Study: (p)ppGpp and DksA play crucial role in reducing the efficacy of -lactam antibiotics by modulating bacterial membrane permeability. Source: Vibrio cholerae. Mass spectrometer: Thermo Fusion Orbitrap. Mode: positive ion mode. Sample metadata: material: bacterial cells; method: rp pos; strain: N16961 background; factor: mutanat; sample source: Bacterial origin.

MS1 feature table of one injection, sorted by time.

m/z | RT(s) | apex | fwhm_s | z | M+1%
211.169 | 635 | 7.7e3 | 18 | - | -
468.478 | 635 | 7.6e3 | 14 | - | -
81.017 | 635 | 6.8e3 | 20 | - | -
285.221 | 635 | 6.3e3 | 20 | - | -
559.517 | 637 | 1.1e4 | 27 | - | -
733.545 | 637 | 8.2e3 | 7 | - | -
369.231 | 639 | 1.4e4 | 7 | - | -
690.678 | 639 | 9.8e3 | 12 | - | -
253.216 | 641 | 1.6e4 | 57 | - | -
736.541 | 641 | 1.3e4 | 37 | - | -
705.460 | 641 | 1.3e4 | 21 | - | -
217.159 | 641 | 1.3e4 | 14 | - | -
998.648 | 641 | 1.1e4 | 23 | - | -
316.309 | 641 | 9.6e3 | 25 | - | -
684.563 | 641 | 9.6e3 | 7 | - | -
538.539 | 643 | 1.1e4 | 32 | - | -
514.651 | 643 | 1.1e4 | 7 | - | -
693.456 | 643 | 9.7e3 | 7 | - | -
696.367 | 643 | 8.6e3 | 9 | - | -
778.522 | 643 | 8.6e3 | 12 | - | -
120.981 | 643 | 8.0e3 | 25 | - | -
355.284 | 643 | 6.5e3 | 11 | - | -
209.154 | 643 | 6.2e3 | 11 | - | -
103.978 | 643 | 5.9e3 | 14 | - | -
141.091 | 643 | 5.6e3 | 14 | - | -
360.211 | 644 | 1.2e4 | 21 | - | -
700.985 | 644 | 9.9e3 | 12 | - | -
670.081 | 644 | 9.2e3 | 12 | - | -
693.318 | 644 | 9.1e3 | 11 | - | -
645.492 | 644 | 8.8e3 | 7 | - | -
686.703 | 644 | 8.4e3 | 9 | - | -
640.538 | 644 | 8.4e3 | 7 | - | -
359.211 | 644 | 7.1e3 | 14 | - | -
660.957 | 646 | 8.9e3 | 12 | - | -
705.962 | 646 | 7.6e3 | 14 | - | -
764.417 | 648 | 1.5e4 | 25 | - | -
703.451 | 648 | 1.5e4 | 16 | 2 | 66
596.510 | 648 | 8.0e3 | 7 | - | -
716.961 | 648 | 7.6e3 | 18 | - | -
691.950 | 650 | 1.2e4 | 16 | - | -
